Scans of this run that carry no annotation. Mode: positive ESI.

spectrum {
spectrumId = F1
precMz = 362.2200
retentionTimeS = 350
[97.0645,8]
[99.0440,14]
[101.0600,5]
[113.0597,9]
[115.0754,4]
[116.0530,100]
[118.0486,9]
[123.0809,3]
[123.9846,3]
[131.0702,3]
[157.0866,4]
[197.8151,3]
[201.0742,3]
[204.9398,10]
[205.1830,3]
[258.9167,2]
[281.7440,3]
[326.1143,3]
}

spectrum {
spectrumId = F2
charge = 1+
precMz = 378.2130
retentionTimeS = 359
[95.1310,14]
[99.0938,26]
[101.1410,11]
[111.1317,11]
[113.0735,13]
[115.1389,27]
[122.9924,28]
[141.0753,12]
[157.1151,24]
[231.1990,10]
[240.1511,9]
[246.2229,12]
[248.2480,24]
[290.3033,9]
[315.3705,11]
[317.9898,29]
[336.3463,11]
[337.1151,18]
[342.1597,24]
[343.2220,19]
[360.2695,100]
[361.1776,68]
}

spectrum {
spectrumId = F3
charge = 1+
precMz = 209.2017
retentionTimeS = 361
[109.0975,4]
[113.0432,6]
[121.1239,4]
[123.1108,7]
[124.0822,2]
[125.1294,2]
[133.1143,2]
[137.0711,3]
[139.0369,34]
[149.0110,39]
[151.1346,17]
[152.0974,11]
[153.1390,9]
[163.1272,7]
[166.1862,2]
[167.0804,33]
[177.1422,3]
[181.1884,6]
[182.2035,28]
[191.0644,100]
[192.0500,6]
}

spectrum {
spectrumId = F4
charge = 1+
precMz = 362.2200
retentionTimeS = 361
[97.0649,10]
[99.0442,10]
[101.0593,5]
[109.0654,2]
[113.0595,6]
[115.0753,4]
[116.0531,100]
[117.0570,3]
[118.0485,6]
[132.1297,3]
[185.0812,2]
[203.9275,2]
[204.9402,7]
[235.0199,2]
[276.2936,2]
[280.8840,2]
[321.1442,2]
}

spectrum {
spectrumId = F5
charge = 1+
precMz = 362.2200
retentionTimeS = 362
[95.1239,7]
[97.1294,12]
[98.9941,15]
[113.0616,13]
[116.0570,16]
[123.1404,11]
[137.0833,4]
[157.0625,7]
[181.1467,5]
[260.0717,10]
[285.1864,6]
[295.2047,5]
[299.1508,6]
[302.0182,12]
[303.0618,4]
[317.1169,4]
[318.9191,4]
[327.0995,13]
[334.2201,5]
[344.3211,24]
[345.2318,100]
[362.2214,35]
}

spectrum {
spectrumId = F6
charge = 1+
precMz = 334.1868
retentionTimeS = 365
[97.0846,37]
[99.0244,20]
[101.1331,40]
[111.0292,14]
[113.0160,29]
[115.0687,30]
[123.0478,16]
[131.0364,11]
[139.0509,8]
[141.0730,9]
[148.9957,24]
[155.1621,9]
[157.1121,10]
[167.0948,15]
[169.0841,24]
[171.0441,37]
[204.1410,12]
[257.2520,8]
[271.2277,12]
[299.1525,11]
[316.1847,34]
[317.1169,100]
}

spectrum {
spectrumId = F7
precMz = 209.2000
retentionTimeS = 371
[109.1333,3]
[111.0846,4]
[113.0984,8]
[121.1583,2]
[124.1476,3]
[133.1223,4]
[135.1407,7]
[139.1810,23]
[149.0446,56]
[151.0595,16]
[152.1522,8]
[153.1347,8]
[163.1669,16]
[165.1189,3]
[166.1498,4]
[167.0710,47]
[173.0914,2]
[177.0199,6]
[182.1876,27]
[190.9981,100]
[191.9154,8]
[209.2027,15]
}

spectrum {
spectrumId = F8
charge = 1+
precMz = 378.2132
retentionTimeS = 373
[95.1170,10]
[99.0846,27]
[101.0303,14]
[113.0644,13]
[115.0881,25]
[123.0722,25]
[141.1786,22]
[157.0757,11]
[165.1413,10]
[171.1798,9]
[248.1500,27]
[297.0966,12]
[318.0541,21]
[319.0441,14]
[320.2456,17]
[332.3990,9]
[336.3922,12]
[337.1924,16]
[343.1175,14]
[355.1910,11]
[360.3189,100]
[361.2105,78]
}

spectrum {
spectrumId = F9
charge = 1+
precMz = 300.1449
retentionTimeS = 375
[109.1270,2]
[139.1814,3]
[142.1169,4]
[185.1330,3]
[200.0107,10]
[209.1591,3]
[215.1167,3]
[225.1745,5]
[226.1235,3]
[240.0467,15]
[240.8711,6]
[242.1465,5]
[254.1363,13]
[255.1415,4]
[257.1068,8]
[259.0900,3]
[264.0950,4]
[265.2172,14]
[268.1293,5]
[272.3176,5]
[282.0707,43]
[283.1211,100]
}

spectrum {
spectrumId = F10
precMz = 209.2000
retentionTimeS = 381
[99.1291,3]
[111.0781,3]
[113.1341,3]
[121.1573,3]
[123.0155,3]
[124.0539,5]
[135.1473,6]
[139.1490,29]
[149.0420,52]
[151.1028,11]
[152.1194,13]
[153.1466,8]
[163.1866,9]
[166.9556,45]
[173.1626,3]
[177.1043,3]
[181.1701,4]
[191.0944,100]
[192.0781,9]
}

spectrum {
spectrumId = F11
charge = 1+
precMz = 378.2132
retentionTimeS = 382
[95.1333,9]
[97.1136,23]
[111.1220,12]
[113.1431,18]
[115.0816,18]
[123.1542,21]
[141.0372,16]
[155.0569,11]
[157.1698,16]
[248.1572,9]
[290.2422,16]
[301.0466,17]
[318.1636,23]
[319.2122,12]
[320.1268,16]
[333.3174,10]
[334.3608,11]
[337.0916,17]
[342.2784,10]
[343.1904,18]
[360.3375,100]
[361.2933,68]
}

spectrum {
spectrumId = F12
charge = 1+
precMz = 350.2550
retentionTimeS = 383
[115.1258,3]
[143.0830,7]
[144.1803,4]
[171.1192,100]
[218.1155,93]
[218.8159,3]
[332.2292,8]
[333.2241,6]
}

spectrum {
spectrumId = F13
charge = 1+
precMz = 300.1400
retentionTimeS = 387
[161.1393,1]
[198.1956,1]
[200.2282,1]
[210.2403,1]
[212.0992,1]
[214.9615,1]
[216.1670,1]
[237.2086,2]
[240.1668,4]
[241.1233,3]
[241.8360,1]
[253.2290,1]
[254.1618,1]
[259.0942,1]
[265.1606,2]
[268.1732,1]
[282.1499,8]
[283.1884,29]
[300.1410,100]
}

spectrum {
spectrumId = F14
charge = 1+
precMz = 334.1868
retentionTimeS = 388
[97.0465,36]
[99.0586,19]
[101.0347,47]
[109.0754,26]
[111.0403,23]
[113.0569,37]
[116.0073,19]
[123.1234,16]
[131.0446,14]
[141.1800,15]
[149.0738,33]
[157.0565,16]
[167.0471,38]
[169.1243,38]
[171.0335,62]
[257.0552,16]
[267.1873,15]
[274.1010,14]
[275.0910,15]
[299.1263,26]
[316.1343,49]
[317.0917,100]
}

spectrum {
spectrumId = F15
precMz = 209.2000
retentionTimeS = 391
[100.1101,7]
[113.1483,6]
[121.1330,6]
[125.1189,3]
[133.1397,2]
[135.1513,5]
[139.1757,20]
[148.9969,50]
[152.1869,13]
[153.0573,8]
[163.1619,13]
[166.1700,5]
[167.1534,43]
[173.1830,2]
[181.2266,5]
[191.1049,100]
[192.1703,8]
}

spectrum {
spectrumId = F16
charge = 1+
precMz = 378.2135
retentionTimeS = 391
[97.0648,91]
[98.0736,27]
[99.0438,61]
[101.0593,39]
[115.0757,46]
[123.0809,73]
[123.8468,30]
[132.9876,31]
[141.9995,27]
[262.0476,100]
[279.0528,36]
[280.0593,69]
[328.1995,28]
[354.8083,28]
[360.0539,28]
}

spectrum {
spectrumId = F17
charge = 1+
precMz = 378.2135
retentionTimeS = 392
[97.1280,36]
[99.1319,23]
[111.1200,35]
[113.0970,27]
[115.0786,24]
[123.0567,16]
[141.1344,27]
[157.1576,22]
[163.1716,13]
[195.1857,20]
[246.2820,16]
[248.1340,29]
[302.1687,13]
[318.1123,16]
[319.1522,16]
[320.0643,17]
[334.3547,16]
[337.2456,33]
[343.2621,12]
[354.8875,12]
[360.2629,100]
[361.2347,90]
}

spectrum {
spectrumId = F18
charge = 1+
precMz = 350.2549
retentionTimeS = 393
[115.0527,3]
[143.0685,6]
[144.1052,7]
[171.0915,100]
[218.1122,90]
[315.1349,3]
[332.1677,11]
[333.1753,4]
}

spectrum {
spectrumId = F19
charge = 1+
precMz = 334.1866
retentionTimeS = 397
[97.1349,31]
[101.0679,37]
[109.1242,19]
[113.0560,22]
[115.1578,21]
[123.1541,15]
[125.1303,15]
[131.0661,10]
[149.0625,24]
[167.1982,15]
[169.1319,38]
[171.1416,32]
[183.1540,9]
[187.1431,9]
[204.1900,15]
[229.1917,13]
[257.1727,10]
[275.1343,14]
[281.1160,8]
[299.1682,15]
[316.2430,42]
[317.1726,100]
}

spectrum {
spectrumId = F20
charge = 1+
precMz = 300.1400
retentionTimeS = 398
[159.1255,1]
[171.1678,1]
[196.9770,1]
[199.0255,1]
[200.0347,1]
[225.1529,1]
[226.0417,1]
[237.2878,1]
[238.1661,1]
[239.0931,1]
[240.1621,3]
[241.1216,2]
[242.0981,1]
[244.9153,2]
[258.1390,1]
[259.0312,1]
[264.0928,2]
[270.1918,1]
[282.1463,7]
[283.1042,29]
[285.1995,1]
[300.1385,100]
}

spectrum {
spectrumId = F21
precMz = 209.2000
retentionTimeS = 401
[109.0798,2]
[111.1337,3]
[112.9749,4]
[121.0639,3]
[123.1285,3]
[124.1588,5]
[133.1255,3]
[135.0275,7]
[139.0461,22]
[149.0097,55]
[151.1515,10]
[153.1526,8]
[163.0595,7]
[167.0740,40]
[173.1474,4]
[177.1329,4]
[181.1935,3]
[182.2061,37]
[191.1242,100]
[192.1603,7]
}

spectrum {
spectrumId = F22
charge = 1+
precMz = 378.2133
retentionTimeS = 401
[97.0653,88]
[99.0441,100]
[113.0592,37]
[123.0804,51]
[141.0921,56]
[159.0857,39]
[242.8451,30]
[257.2461,32]
[262.0519,60]
[278.8578,36]
[279.0556,47]
[280.0589,53]
[343.6605,34]
[357.3009,40]
[360.1039,48]
[360.2922,60]
[374.7601,38]
}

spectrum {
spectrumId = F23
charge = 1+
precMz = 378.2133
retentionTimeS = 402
[97.0921,12]
[99.0871,16]
[101.1178,11]
[111.0848,14]
[113.1499,14]
[115.1366,13]
[123.1349,13]
[137.0114,10]
[141.1068,19]
[157.1840,10]
[195.0925,15]
[196.1149,9]
[246.2681,15]
[248.2047,19]
[290.2419,8]
[318.0328,21]
[319.1503,9]
[320.1285,23]
[332.3545,16]
[343.1534,16]
[360.2223,81]
[361.1737,100]
}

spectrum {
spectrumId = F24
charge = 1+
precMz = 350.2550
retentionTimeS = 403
[115.1206,3]
[143.1158,6]
[144.1510,5]
[171.0751,100]
[217.2564,2]
[218.1263,83]
[332.1313,6]
[333.2153,4]
}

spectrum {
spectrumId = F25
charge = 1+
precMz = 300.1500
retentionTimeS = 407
[168.0328,4]
[187.1977,3]
[193.9252,3]
[199.2079,3]
[212.1101,3]
[215.1306,2]
[229.0411,2]
[236.2027,3]
[237.1010,3]
[239.1309,6]
[240.0998,4]
[241.0154,13]
[242.0986,4]
[250.9831,2]
[254.0601,9]
[255.0842,4]
[264.1237,5]
[268.2626,3]
[271.9800,3]
[281.1476,3]
[282.1443,24]
[283.1333,100]
}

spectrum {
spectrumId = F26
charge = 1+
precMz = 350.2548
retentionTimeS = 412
[115.0995,3]
[143.0656,4]
[144.1107,6]
[171.0768,100]
[218.1219,90]
[332.2188,6]
[333.1595,4]
[350.2551,13]
}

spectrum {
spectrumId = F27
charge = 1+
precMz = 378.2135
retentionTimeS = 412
[97.0651,100]
[99.0442,96]
[101.0494,28]
[101.0599,44]
[113.0603,53]
[115.0752,35]
[122.9449,30]
[122.9515,26]
[123.0799,54]
[127.9816,33]
[176.0095,36]
[236.9489,31]
[251.0666,34]
[262.0493,69]
[277.1225,36]
[280.0588,77]
[293.2741,31]
[357.0073,36]
[360.1069,65]
[360.1886,35]
[360.2702,28]
}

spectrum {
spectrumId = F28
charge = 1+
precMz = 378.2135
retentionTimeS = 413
[97.1118,26]
[99.0986,25]
[101.1286,9]
[111.1484,14]
[112.9558,26]
[115.1323,30]
[139.1454,12]
[141.1843,16]
[153.9991,9]
[157.1311,26]
[195.1656,25]
[196.1721,9]
[248.2163,12]
[273.0854,13]
[318.1739,29]
[319.0432,11]
[320.0597,22]
[337.0892,11]
[343.2640,19]
[355.1078,9]
[360.2552,100]
[361.2075,93]
}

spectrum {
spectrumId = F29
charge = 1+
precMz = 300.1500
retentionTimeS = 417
[95.0576,3]
[188.0925,3]
[194.0841,3]
[198.2017,3]
[200.1545,3]
[202.2475,4]
[212.1992,6]
[214.8840,4]
[237.2603,7]
[240.2100,13]
[241.2394,11]
[243.1675,7]
[252.2957,3]
[254.0974,5]
[255.2484,3]
[256.9334,5]
[258.1840,8]
[268.2152,3]
[269.7473,4]
[282.1903,60]
[283.1376,100]
}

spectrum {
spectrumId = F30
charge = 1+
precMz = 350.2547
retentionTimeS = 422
[115.0772,4]
[143.0723,5]
[144.1009,8]
[171.0850,100]
[189.1811,2]
[218.1382,94]
[332.2072,7]
[333.1791,5]
}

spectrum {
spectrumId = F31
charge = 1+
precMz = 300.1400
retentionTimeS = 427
[168.1428,5]
[179.0318,3]
[199.2008,2]
[199.9985,10]
[205.1369,3]
[208.2137,3]
[212.1799,3]
[225.2181,4]
[237.2719,5]
[240.0237,9]
[240.9932,6]
[242.0186,10]
[254.2925,6]
[255.2816,3]
[257.2436,2]
[264.1680,10]
[265.1253,3]
[268.0854,3]
[269.1271,2]
[282.0664,46]
[283.1275,100]
[284.0092,5]
}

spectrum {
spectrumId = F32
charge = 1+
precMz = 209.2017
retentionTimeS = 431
[97.0520,2]
[100.1049,11]
[113.0788,4]
[121.1405,3]
[123.1384,4]
[124.0829,4]
[135.1187,4]
[139.1690,28]
[145.0125,2]
[149.0487,58]
[151.0367,13]
[152.1188,12]
[153.1221,13]
[167.0729,36]
[177.1023,5]
[181.1233,5]
[182.2150,55]
[191.0199,100]
}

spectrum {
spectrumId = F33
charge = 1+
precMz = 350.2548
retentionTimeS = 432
[115.0742,4]
[143.0627,6]
[144.1101,5]
[171.1128,100]
[218.1348,91]
[332.2218,6]
[333.2512,3]
}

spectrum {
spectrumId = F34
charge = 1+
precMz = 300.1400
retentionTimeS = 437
[109.9176,2]
[133.0052,4]
[168.0217,2]
[200.0846,6]
[219.2377,2]
[223.1673,2]
[226.1413,3]
[237.1397,7]
[241.2023,8]
[242.0891,6]
[243.0740,2]
[250.1534,3]
[254.2540,7]
[255.0618,4]
[256.1271,3]
[259.0836,6]
[264.1619,5]
[265.3336,10]
[268.2393,4]
[272.2361,3]
[282.1568,42]
[283.1607,100]
}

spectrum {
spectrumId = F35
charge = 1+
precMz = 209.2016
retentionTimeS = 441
[103.0345,2]
[111.1156,3]
[113.0997,4]
[121.1058,5]
[123.0959,4]
[124.1086,7]
[135.1456,15]
[137.0719,2]
[139.1618,48]
[149.0448,58]
[151.1603,15]
[152.1357,13]
[153.1551,13]
[163.1417,11]
[165.1537,3]
[167.0618,62]
[173.0853,4]
[177.1164,7]
[181.1862,5]
[182.1471,66]
[191.0641,100]
[192.1641,10]
}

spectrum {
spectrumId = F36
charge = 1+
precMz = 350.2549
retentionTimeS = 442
[115.1020,3]
[143.0892,6]
[144.1141,6]
[171.0982,100]
[218.1725,82]
[332.2261,5]
[333.2779,3]
}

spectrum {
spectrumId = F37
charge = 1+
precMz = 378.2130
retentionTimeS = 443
[115.0971,12]
[123.1368,20]
[137.0829,18]
[141.1733,12]
[157.1618,11]
[178.1336,9]
[195.0588,25]
[196.1460,28]
[248.1603,19]
[290.1935,8]
[293.0966,24]
[317.8599,28]
[319.2890,18]
[320.2540,9]
[333.3078,10]
[336.3742,18]
[343.3305,23]
[346.2145,14]
[355.1615,15]
[360.3405,66]
[361.1678,61]
[378.2090,100]
}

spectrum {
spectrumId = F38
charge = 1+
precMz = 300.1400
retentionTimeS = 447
[99.0676,3]
[112.0913,5]
[168.1744,5]
[209.9185,7]
[215.0056,2]
[222.0374,2]
[225.2078,3]
[236.2415,5]
[238.2082,5]
[240.1265,9]
[241.2230,6]
[246.3085,3]
[254.0806,5]
[255.0477,3]
[256.1127,3]
[257.3124,4]
[258.2057,4]
[258.9592,3]
[265.0815,4]
[271.9876,3]
[282.1541,39]
[283.1372,100]
}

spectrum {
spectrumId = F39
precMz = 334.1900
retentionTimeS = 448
[97.0482,37]
[99.0943,17]
[101.0751,38]
[109.0439,27]
[113.1366,35]
[116.0084,13]
[123.0256,15]
[131.1695,11]
[141.1251,14]
[149.1302,31]
[151.1281,10]
[157.1687,24]
[167.1116,17]
[169.1467,21]
[171.0581,33]
[194.9160,11]
[257.2200,13]
[271.1504,14]
[274.1525,17]
[299.1097,25]
[316.3596,48]
[317.1543,100]
}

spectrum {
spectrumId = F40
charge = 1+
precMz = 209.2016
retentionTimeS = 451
[97.0692,3]
[109.1146,3]
[113.0749,5]
[121.1073,3]
[124.1092,3]
[135.0886,7]
[148.9824,54]
[150.1690,3]
[151.0955,11]
[153.1805,14]
[163.1429,10]
[165.1198,4]
[166.0280,4]
[167.0510,33]
[173.1248,3]
[181.0517,5]
[182.1755,40]
[191.0439,100]
[192.1334,3]
}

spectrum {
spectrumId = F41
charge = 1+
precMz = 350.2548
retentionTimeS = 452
[115.0944,3]
[143.0786,6]
[144.1012,6]
[171.0781,100]
[189.0895,2]
[218.1144,96]
[332.2344,4]
[333.2141,3]
}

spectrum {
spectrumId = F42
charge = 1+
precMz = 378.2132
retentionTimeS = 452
[99.0441,100]
[115.0749,53]
[123.0818,56]
[262.0481,84]
[279.0568,65]
[317.8573,45]
[342.2711,47]
[360.1147,73]
}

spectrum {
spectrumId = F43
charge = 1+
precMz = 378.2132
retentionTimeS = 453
[99.1365,22]
[113.1199,19]
[115.0358,23]
[123.0571,32]
[157.1004,41]
[169.0907,14]
[196.2481,33]
[246.2038,14]
[248.3148,13]
[272.2167,14]
[289.9681,17]
[316.3830,17]
[318.0397,38]
[320.2340,32]
[321.0041,16]
[332.2906,16]
[334.1817,25]
[337.0215,15]
[342.2582,18]
[343.0676,30]
[360.3895,100]
[361.1894,67]
}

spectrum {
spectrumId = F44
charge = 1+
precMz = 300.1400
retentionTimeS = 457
[156.0698,1]
[165.1415,1]
[168.9631,1]
[187.0203,1]
[193.0875,1]
[194.1762,1]
[204.0274,1]
[211.2415,1]
[237.1667,1]
[240.2169,1]
[241.0776,2]
[242.0236,2]
[242.7972,1]
[254.1334,2]
[255.2141,1]
[259.2273,2]
[259.8735,1]
[264.2130,2]
[265.2092,1]
[282.1601,10]
[283.0834,20]
[300.1445,100]
}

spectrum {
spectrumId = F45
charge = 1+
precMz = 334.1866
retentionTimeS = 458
[97.0973,52]
[99.0888,26]
[101.0198,44]
[109.1082,22]
[111.0710,10]
[115.1150,21]
[123.1326,18]
[141.0856,13]
[149.0538,19]
[155.1740,11]
[167.1639,30]
[169.1244,29]
[171.0792,31]
[187.2340,12]
[257.2386,12]
[271.2293,13]
[274.3026,16]
[275.1129,10]
[291.0426,8]
[299.1500,25]
[316.3549,39]
[317.1680,100]
}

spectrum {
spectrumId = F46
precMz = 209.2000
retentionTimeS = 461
[113.0926,3]
[121.0368,3]
[124.1122,2]
[125.1221,2]
[135.1423,4]
[138.0523,5]
[139.1128,30]
[149.0154,38]
[153.0992,7]
[163.2013,7]
[167.0380,35]
[173.2200,2]
[181.2139,4]
[191.0864,100]
[192.0750,2]
}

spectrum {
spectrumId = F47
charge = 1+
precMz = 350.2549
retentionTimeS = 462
[115.0665,3]
[143.1355,5]
[144.0963,6]
[171.0649,100]
[218.0947,89]
[332.3752,5]
[333.2453,3]
}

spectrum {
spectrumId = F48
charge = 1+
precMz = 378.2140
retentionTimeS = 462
[99.0443,100]
[100.1061,62]
[115.0756,69]
[223.8979,52]
[279.0644,53]
[280.0576,85]
[318.2116,85]
[320.0795,74]
[360.2090,51]
[375.3418,51]
}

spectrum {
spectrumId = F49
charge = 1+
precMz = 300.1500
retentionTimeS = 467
[143.0845,9]
[149.1704,3]
[168.2016,5]
[182.1871,6]
[183.1852,5]
[194.2404,3]
[207.0843,3]
[214.9683,3]
[223.1906,3]
[224.2209,3]
[226.2234,4]
[239.2334,3]
[240.1752,19]
[241.1388,7]
[254.1194,9]
[258.3142,4]
[259.0316,5]
[264.2398,6]
[265.2548,9]
[268.2320,4]
[282.2375,48]
[283.1525,100]
}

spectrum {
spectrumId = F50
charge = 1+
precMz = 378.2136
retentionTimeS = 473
[97.0648,88]
[99.0440,100]
[111.0439,55]
[178.0279,53]
[227.0906,55]
[244.1738,56]
[257.9005,61]
[279.0551,67]
[296.1294,55]
[306.2438,54]
[312.3112,50]
[319.1986,59]
[358.4365,53]
[360.1099,82]
[365.3649,79]
}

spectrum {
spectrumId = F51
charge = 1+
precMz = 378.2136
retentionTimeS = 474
[97.1008,24]
[99.1048,22]
[101.1054,13]
[113.1278,13]
[115.0646,15]
[123.0752,10]
[157.1448,12]
[195.2010,15]
[196.0122,15]
[248.0083,9]
[292.9742,13]
[302.2838,12]
[318.1419,16]
[319.0418,18]
[320.1707,17]
[333.3702,8]
[337.2368,11]
[342.2172,14]
[343.1875,25]
[360.1865,59]
[361.2019,70]
[378.2177,100]
}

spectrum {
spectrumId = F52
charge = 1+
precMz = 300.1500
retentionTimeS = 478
[106.0803,4]
[123.0158,8]
[212.2058,3]
[214.8615,3]
[222.1335,4]
[225.1870,5]
[232.8679,3]
[237.2050,4]
[240.2036,6]
[240.9865,10]
[242.0776,5]
[243.0797,5]
[244.1081,6]
[252.1750,3]
[254.0534,9]
[258.0877,3]
[258.9332,4]
[264.2258,4]
[265.1255,5]
[272.1412,7]
[282.0916,39]
[283.1305,100]
}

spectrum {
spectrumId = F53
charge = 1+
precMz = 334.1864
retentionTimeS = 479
[97.1060,38]
[98.9916,26]
[101.0604,40]
[109.0937,21]
[111.1391,12]
[115.0532,23]
[123.0880,22]
[125.0465,10]
[149.1233,24]
[155.1400,16]
[157.1213,18]
[167.1312,28]
[169.1094,23]
[171.0612,39]
[173.0648,12]
[204.0864,13]
[247.1640,10]
[267.1864,10]
[274.9048,12]
[299.1570,23]
[316.0721,40]
[317.1569,100]
}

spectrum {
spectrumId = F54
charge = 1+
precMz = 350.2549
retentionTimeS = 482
[115.0492,3]
[143.0708,6]
[144.1002,6]
[171.0997,100]
[217.2686,2]
[218.1464,84]
[332.2111,5]
[333.2395,3]
}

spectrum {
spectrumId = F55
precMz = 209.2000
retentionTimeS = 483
[100.1201,12]
[108.9361,2]
[113.1415,3]
[121.0843,3]
[124.1681,7]
[131.1598,3]
[133.1349,3]
[139.1334,31]
[140.1213,2]
[149.0736,47]
[151.1811,7]
[152.1745,16]
[153.1751,9]
[163.0364,8]
[167.0806,39]
[173.2146,2]
[181.0931,6]
[182.1667,37]
[191.1035,100]
[192.2014,12]
}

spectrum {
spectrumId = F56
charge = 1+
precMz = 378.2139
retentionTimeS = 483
[94.1049,35]
[94.1085,38]
[95.0850,40]
[97.0646,100]
[98.0270,42]
[99.0437,63]
[115.0749,49]
[123.0810,100]
[148.0251,61]
[161.8566,52]
[172.1323,48]
[214.8767,53]
[223.0199,49]
[286.2822,46]
[318.0970,44]
[360.1121,88]
}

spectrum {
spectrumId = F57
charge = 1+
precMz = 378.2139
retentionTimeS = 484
[97.1252,8]
[99.0413,14]
[113.0982,15]
[115.0832,14]
[123.0696,22]
[155.0277,9]
[195.1545,25]
[196.1928,11]
[278.1554,8]
[290.1575,7]
[302.2942,12]
[303.0916,9]
[316.3037,7]
[318.2117,30]
[319.1858,8]
[320.1851,15]
[337.2127,10]
[343.1618,9]
[360.2783,92]
[361.1274,44]
[369.2254,8]
[378.2084,100]
}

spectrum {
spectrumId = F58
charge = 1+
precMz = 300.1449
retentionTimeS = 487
[114.1295,4]
[197.0985,3]
[205.2580,2]
[210.1909,2]
[225.0564,4]
[232.2152,6]
[240.1126,10]
[241.1523,12]
[242.3041,4]
[254.1401,4]
[258.2757,7]
[264.9911,10]
[272.3289,5]
[282.1121,40]
[283.1479,100]
[284.2002,4]
}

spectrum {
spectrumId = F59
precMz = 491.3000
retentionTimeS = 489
[128.9539,17]
[131.1715,11]
[146.8745,12]
[149.1342,15]
[164.9206,46]
[195.9598,14]
[220.8439,13]
[254.2224,12]
[291.1605,14]
[357.1491,37]
[371.1633,100]
[435.1268,32]
}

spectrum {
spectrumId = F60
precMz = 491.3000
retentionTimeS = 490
[346.9666,9]
[371.2625,11]
[373.3427,10]
[387.2472,8]
[393.1434,8]
[402.9624,21]
[405.9181,8]
[407.1655,12]
[429.1333,8]
[431.1555,51]
[433.1606,38]
[434.2847,12]
[435.2015,22]
[445.3931,13]
[447.1234,16]
[455.2193,9]
[473.2457,100]
[474.3250,36]
[475.1365,18]
[476.0065,13]
[482.7775,31]
[483.4963,11]
}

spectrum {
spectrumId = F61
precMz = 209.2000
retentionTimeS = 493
[109.1280,3]
[113.1220,3]
[125.1290,3]
[149.1132,43]
[151.0464,13]
[153.1769,8]
[163.1057,6]
[166.9785,40]
[177.1460,4]
[181.0753,5]
[191.0882,100]
[192.2102,8]
[209.1984,20]
}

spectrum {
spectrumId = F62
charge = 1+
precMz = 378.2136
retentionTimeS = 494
[92.0886,48]
[97.0646,64]
[99.0439,86]
[123.0802,58]
[143.0178,46]
[209.1979,44]
[280.0604,51]
[311.7835,51]
[314.9889,48]
[319.1995,63]
[360.1147,100]
}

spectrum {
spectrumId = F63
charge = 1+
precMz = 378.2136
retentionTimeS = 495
[97.1167,23]
[99.1248,27]
[101.0964,10]
[111.1406,26]
[115.1205,17]
[123.1073,16]
[141.0477,17]
[196.2320,14]
[248.1606,12]
[293.0098,10]
[302.1607,10]
[318.0167,28]
[319.1116,11]
[320.1159,20]
[320.9641,11]
[334.0748,22]
[336.2687,11]
[342.3912,13]
[343.2012,11]
[360.2116,77]
[361.1919,72]
[378.2190,100]
}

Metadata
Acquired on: LTQ Velos ETD
Sample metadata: method: LC-MS/MS lipidomics, positive mode; run type: blank
Study: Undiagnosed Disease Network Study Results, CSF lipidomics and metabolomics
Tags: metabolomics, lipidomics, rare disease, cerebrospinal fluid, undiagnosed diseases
